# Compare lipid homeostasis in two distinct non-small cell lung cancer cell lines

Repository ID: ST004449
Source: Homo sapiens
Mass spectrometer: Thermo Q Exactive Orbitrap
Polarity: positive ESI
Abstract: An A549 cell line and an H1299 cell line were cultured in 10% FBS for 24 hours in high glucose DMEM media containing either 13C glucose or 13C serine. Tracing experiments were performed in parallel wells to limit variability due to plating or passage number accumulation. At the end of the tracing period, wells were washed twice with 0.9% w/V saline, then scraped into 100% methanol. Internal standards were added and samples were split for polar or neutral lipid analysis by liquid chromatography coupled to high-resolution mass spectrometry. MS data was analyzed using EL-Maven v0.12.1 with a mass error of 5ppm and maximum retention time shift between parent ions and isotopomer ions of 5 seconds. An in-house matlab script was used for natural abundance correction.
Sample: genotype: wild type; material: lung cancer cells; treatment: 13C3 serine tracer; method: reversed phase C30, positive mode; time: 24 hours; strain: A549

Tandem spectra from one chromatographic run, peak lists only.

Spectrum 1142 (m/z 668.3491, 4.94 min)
* peak(649.989, 21)
* peak(637.300, 52)
* peak(581.241, 100)
* peak(525.176, 51)
* peak(458.364, 18)
* peak(337.026, 21)
* peak(324.104, 24)
* peak(216.140, 23)
* peak(122.030, 18)
* peak(121.148, 20)
* peak(57.944, 13)
* peak(53.946, 15)

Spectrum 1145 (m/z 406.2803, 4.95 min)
* peak(329.557, 58)
* peak(129.018, 100)
* peak(126.463, 56)
* peak(101.342, 52)
* peak(92.774, 59)
* peak(75.112, 51)
* peak(56.005, 45)

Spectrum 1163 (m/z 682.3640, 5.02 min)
* peak(645.630, 11)
* peak(637.302, 42)
* peak(581.241, 100)
* peak(576.627, 11)
* peak(525.181, 30)
* peak(393.085, 37)
* peak(382.387, 26)
* peak(381.383, 47)
* peak(337.023, 30)
* peak(320.115, 10)
* peak(183.141, 9)
* peak(121.871, 10)
* peak(100.112, 39)

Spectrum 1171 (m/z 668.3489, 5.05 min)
* peak(646.783, 24)
* peak(637.302, 48)
* peak(581.240, 100)
* peak(537.479, 29)
* peak(525.176, 60)
* peak(393.086, 46)
* peak(337.022, 30)
* peak(176.085, 22)
* peak(119.839, 22)
* peak(116.054, 20)
* peak(101.849, 22)

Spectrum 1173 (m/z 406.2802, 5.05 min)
* peak(333.347, 42)
* peak(230.960, 40)
* peak(215.858, 49)
* peak(185.080, 100)
* peak(129.018, 92)
* peak(93.076, 33)

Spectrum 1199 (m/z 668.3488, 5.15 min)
* peak(637.301, 36)
* peak(581.243, 100)
* peak(525.181, 35)
* peak(337.024, 22)
* peak(180.201, 17)
* peak(82.049, 15)

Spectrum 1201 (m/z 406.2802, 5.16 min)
* peak(185.081, 100)
* peak(135.355, 26)
* peak(129.018, 87)
* peak(113.031, 32)
* peak(88.780, 29)
* peak(83.157, 25)
* peak(78.601, 24)
* peak(78.387, 30)
* peak(77.511, 27)
* peak(61.829, 23)
* peak(51.630, 28)

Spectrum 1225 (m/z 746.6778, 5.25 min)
* peak(665.592, 19)
* peak(472.906, 10)
* peak(407.758, 10)
* peak(401.351, 63)
* peak(384.325, 100)
* peak(367.301, 11)
* peak(355.300, 18)
* peak(355.107, 9)
* peak(187.148, 12)
* peak(153.156, 10)
* peak(128.093, 11)
* peak(105.070, 16)
* peak(54.019, 7)

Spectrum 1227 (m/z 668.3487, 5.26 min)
* peak(637.301, 56)
* peak(581.242, 100)
* peak(525.175, 37)
* peak(393.085, 29)
* peak(384.651, 27)
* peak(191.769, 20)

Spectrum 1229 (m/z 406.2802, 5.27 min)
* peak(185.081, 100)
* peak(172.050, 31)
* peak(166.130, 30)
* peak(160.801, 26)
* peak(129.018, 79)
* peak(94.055, 26)
* peak(86.103, 29)

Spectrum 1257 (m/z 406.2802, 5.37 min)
* peak(185.080, 100)
* peak(129.018, 86)
* peak(115.135, 32)
* peak(81.060, 29)
* peak(67.093, 36)
* peak(61.090, 30)

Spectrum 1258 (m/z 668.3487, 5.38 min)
* peak(660.957, 30)
* peak(637.308, 44)
* peak(581.240, 100)
* peak(525.179, 62)
* peak(393.087, 36)
* peak(367.726, 28)
* peak(337.026, 29)
* peak(273.789, 31)
* peak(215.113, 28)
* peak(179.784, 29)
* peak(137.057, 29)

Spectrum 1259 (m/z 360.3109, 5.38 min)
* peak(312.596, 97)
* peak(119.033, 94)
* peak(90.008, 100)
* peak(89.053, 84)
* peak(61.774, 82)
* peak(56.497, 73)

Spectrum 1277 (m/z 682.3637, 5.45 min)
* peak(677.057, 10)
* peak(646.630, 28)
* peak(645.628, 15)
* peak(637.302, 48)
* peak(618.381, 13)
* peak(581.244, 100)
* peak(581.168, 11)
* peak(525.181, 47)
* peak(469.120, 14)
* peak(393.086, 15)
* peak(382.386, 18)
* peak(381.383, 40)
* peak(337.023, 25)
* peak(100.112, 26)

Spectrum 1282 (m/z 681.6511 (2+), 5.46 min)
* peak(645.627, 45)
* peak(630.340, 10)
* peak(381.383, 100)
* peak(375.359, 8)
* peak(364.355, 22)
* peak(356.044, 12)
* peak(329.093, 10)
* peak(316.280, 9)
* peak(167.097, 8)
* peak(117.138, 8)
* peak(111.581, 7)
* peak(100.112, 42)
* peak(77.425, 9)
* peak(69.882, 8)

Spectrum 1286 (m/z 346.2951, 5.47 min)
* peak(75.153, 96)
* peak(70.223, 89)
* peak(69.648, 100)
* peak(57.384, 76)

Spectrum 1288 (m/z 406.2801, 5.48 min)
* peak(392.222, 64)
* peak(355.849, 85)
* peak(345.902, 60)
* peak(245.167, 53)
* peak(197.989, 46)
* peak(185.081, 100)
* peak(149.939, 56)
* peak(91.870, 51)
* peak(88.985, 56)

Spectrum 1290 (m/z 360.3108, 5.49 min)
* peak(259.647, 98)
* peak(239.050, 100)
* peak(174.391, 91)
* peak(134.738, 86)
* peak(120.389, 80)
* peak(119.411, 81)
* peak(101.062, 77)
* peak(71.625, 71)

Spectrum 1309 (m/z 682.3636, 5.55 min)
* peak(646.628, 29)
* peak(645.624, 29)
* peak(637.303, 35)
* peak(581.242, 100)
* peak(557.457, 18)
* peak(525.178, 43)
* peak(478.980, 18)
* peak(393.086, 34)
* peak(382.386, 28)
* peak(381.382, 45)
* peak(364.359, 17)
* peak(295.897, 17)
* peak(179.879, 18)
* peak(100.112, 23)

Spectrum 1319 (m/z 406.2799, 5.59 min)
* peak(388.189, 59)
* peak(375.976, 65)
* peak(293.178, 60)
* peak(193.033, 61)
* peak(185.080, 100)

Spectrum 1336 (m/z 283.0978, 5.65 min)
* peak(283.098, 100)
* peak(233.068, 4)
* peak(191.024, 52)
* peak(95.086, 4)

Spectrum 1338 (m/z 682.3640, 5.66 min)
* peak(646.624, 34)
* peak(645.615, 36)
* peak(581.241, 78)
* peak(525.175, 73)
* peak(382.387, 47)
* peak(381.382, 100)
* peak(355.316, 37)
* peak(214.855, 31)
* peak(141.860, 27)
* peak(132.091, 29)
* peak(100.112, 34)

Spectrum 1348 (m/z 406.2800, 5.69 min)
* peak(272.269, 50)
* peak(260.222, 44)
* peak(185.080, 65)
* peak(169.183, 41)
* peak(129.018, 100)
* peak(110.117, 43)

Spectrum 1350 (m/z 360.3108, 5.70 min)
* peak(214.776, 100)
* peak(200.940, 100)
* peak(86.893, 98)
* peak(65.057, 79)

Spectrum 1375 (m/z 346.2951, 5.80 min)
* peak(131.128, 100)
* peak(114.879, 86)
* peak(95.063, 91)
* peak(58.891, 67)

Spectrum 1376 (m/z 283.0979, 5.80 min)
* peak(283.098, 47)
* peak(272.814, 3)
* peak(271.724, 3)
* peak(233.072, 3)
* peak(207.122, 2)
* peak(191.024, 100)
* peak(173.013, 3)
* peak(156.000, 2)
* peak(57.963, 2)

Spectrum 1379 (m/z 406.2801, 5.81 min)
* peak(135.430, 81)
* peak(116.676, 89)
* peak(109.339, 100)
* peak(66.043, 73)
* peak(57.405, 66)
* peak(51.932, 73)

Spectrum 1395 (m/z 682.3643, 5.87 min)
* peak(650.305, 35)
* peak(646.622, 36)
* peak(497.715, 33)
* peak(468.112, 28)
* peak(382.389, 52)
* peak(381.383, 100)
* peak(271.118, 28)
* peak(100.112, 33)
* peak(89.973, 24)
* peak(60.018, 25)

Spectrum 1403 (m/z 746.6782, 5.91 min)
* peak(437.511, 24)
* peak(401.352, 67)
* peak(384.326, 100)
* peak(131.086, 21)
* peak(74.885, 19)

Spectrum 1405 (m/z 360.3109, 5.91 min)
* peak(354.774, 100)
* peak(205.817, 87)
* peak(61.073, 70)
* peak(52.984, 76)

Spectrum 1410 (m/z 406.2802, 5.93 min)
* peak(185.081, 100)
* peak(129.018, 92)
* peak(127.093, 68)
* peak(126.960, 61)

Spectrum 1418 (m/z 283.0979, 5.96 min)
* peak(283.098, 100)
* peak(191.024, 86)
* peak(117.150, 4)
* peak(88.979, 4)

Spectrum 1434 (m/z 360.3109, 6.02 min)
* peak(293.908, 70)
* peak(270.078, 100)
* peak(146.822, 76)
* peak(143.971, 78)
* peak(141.864, 78)

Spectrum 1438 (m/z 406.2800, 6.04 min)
* peak(279.119, 38)
* peak(185.080, 100)
* peak(159.825, 38)
* peak(129.018, 84)
* peak(90.922, 38)
* peak(74.920, 36)
* peak(53.985, 27)

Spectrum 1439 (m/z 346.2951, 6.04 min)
* peak(144.189, 88)
* peak(133.387, 80)
* peak(117.588, 100)
* peak(68.119, 76)
* peak(67.234, 64)
* peak(58.969, 80)
* peak(53.294, 63)
* peak(51.502, 67)

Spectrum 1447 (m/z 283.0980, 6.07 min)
* peak(283.097, 73)
* peak(265.808, 4)
* peak(262.106, 4)
* peak(192.103, 4)
* peak(191.024, 100)
* peak(145.030, 4)

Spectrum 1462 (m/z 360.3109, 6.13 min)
* peak(209.072, 79)
* peak(198.632, 80)
* peak(158.930, 100)
* peak(114.515, 70)
* peak(114.170, 69)
* peak(83.682, 74)
* peak(65.358, 64)

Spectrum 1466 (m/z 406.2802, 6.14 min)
* peak(232.934, 50)
* peak(185.081, 57)
* peak(129.018, 100)
* peak(52.078, 37)

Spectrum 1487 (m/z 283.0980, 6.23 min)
* peak(283.097, 54)
* peak(191.024, 100)
* peak(121.134, 4)
* peak(73.944, 4)

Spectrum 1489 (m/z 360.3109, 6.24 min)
* peak(354.910, 80)
* peak(342.500, 93)
* peak(280.977, 84)
* peak(209.301, 100)
* peak(153.990, 99)
* peak(130.206, 79)
* peak(91.259, 81)
* peak(79.505, 73)

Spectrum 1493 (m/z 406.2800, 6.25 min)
* peak(256.239, 55)
* peak(185.081, 100)
* peak(137.068, 59)
* peak(130.919, 48)
* peak(129.018, 65)

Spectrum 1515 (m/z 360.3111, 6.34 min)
* peak(231.149, 100)
* peak(169.006, 99)
* peak(95.033, 98)
* peak(77.971, 91)
* peak(77.940, 90)
* peak(57.891, 80)

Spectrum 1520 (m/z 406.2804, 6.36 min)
* peak(382.396, 49)
* peak(356.017, 51)
* peak(204.910, 56)
* peak(185.081, 100)
* peak(129.017, 64)
* peak(59.943, 46)

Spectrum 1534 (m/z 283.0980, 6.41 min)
* peak(283.097, 64)
* peak(191.024, 100)
* peak(161.165, 7)
* peak(136.841, 7)

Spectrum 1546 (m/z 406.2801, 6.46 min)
* peak(299.953, 54)
* peak(281.062, 63)
* peak(256.126, 51)
* peak(185.081, 100)
* peak(181.781, 49)
* peak(140.825, 49)
* peak(129.018, 63)
* peak(120.126, 51)

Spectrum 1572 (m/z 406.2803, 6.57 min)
* peak(268.032, 54)
* peak(237.932, 58)
* peak(134.914, 54)
* peak(134.057, 46)
* peak(129.019, 100)

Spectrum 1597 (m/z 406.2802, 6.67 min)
* peak(366.684, 45)
* peak(248.054, 48)
* peak(185.080, 100)
* peak(129.018, 100)
* peak(106.113, 41)

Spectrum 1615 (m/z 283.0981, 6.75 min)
* peak(283.097, 100)
* peak(273.174, 12)
* peak(222.211, 11)
* peak(191.024, 35)
* peak(95.085, 12)

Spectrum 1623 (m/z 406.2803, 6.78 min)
* peak(229.281, 48)
* peak(185.082, 89)
* peak(129.018, 100)
* peak(65.977, 43)
* peak(55.060, 38)
* peak(55.056, 38)

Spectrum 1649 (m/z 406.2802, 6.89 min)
* peak(274.039, 47)
* peak(185.081, 85)
* peak(129.018, 100)
* peak(67.902, 37)

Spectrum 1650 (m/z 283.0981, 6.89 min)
* peak(283.097, 69)
* peak(191.024, 100)
* peak(146.130, 17)
* peak(96.009, 16)
* peak(53.983, 15)
* peak(53.971, 13)

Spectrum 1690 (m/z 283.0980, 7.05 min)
* peak(283.098, 69)
* peak(232.788, 6)
* peak(230.984, 6)
* peak(211.980, 6)
* peak(191.024, 100)
* peak(96.953, 6)
* peak(56.902, 6)

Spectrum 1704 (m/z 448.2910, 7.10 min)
* peak(310.725, 97)
* peak(129.018, 100)
* peak(76.047, 74)
* peak(73.918, 75)

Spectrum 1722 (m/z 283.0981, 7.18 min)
* peak(283.097, 100)
* peak(191.842, 14)
* peak(191.023, 96)
* peak(129.847, 13)
* peak(122.018, 15)
* peak(103.101, 12)
* peak(78.904, 15)
* peak(69.070, 14)
* peak(58.036, 14)

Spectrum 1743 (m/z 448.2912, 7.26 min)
* peak(157.014, 100)
* peak(88.999, 91)
* peak(63.883, 74)
* peak(62.056, 72)

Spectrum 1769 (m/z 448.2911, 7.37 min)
* peak(423.243, 68)
* peak(217.428, 82)
* peak(185.080, 100)
* peak(149.224, 65)
* peak(138.201, 68)
* peak(129.018, 66)
* peak(114.511, 60)
* peak(110.441, 56)
* peak(105.684, 54)
* peak(88.572, 53)
* peak(72.132, 51)
* peak(71.326, 50)
* peak(67.636, 49)

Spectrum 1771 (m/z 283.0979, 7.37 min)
* peak(283.098, 100)
* peak(198.945, 11)
* peak(191.024, 34)
* peak(167.852, 12)

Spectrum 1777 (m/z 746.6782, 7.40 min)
* peak(665.595, 21)
* peak(401.352, 85)
* peak(384.326, 100)
* peak(342.282, 10)
* peak(246.311, 8)
* peak(105.070, 14)

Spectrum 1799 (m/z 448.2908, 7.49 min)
* peak(116.170, 100)
* peak(94.382, 81)
* peak(64.161, 73)

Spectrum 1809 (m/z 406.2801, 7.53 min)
* peak(246.302, 39)
* peak(185.080, 100)
* peak(129.018, 62)
* peak(66.046, 30)
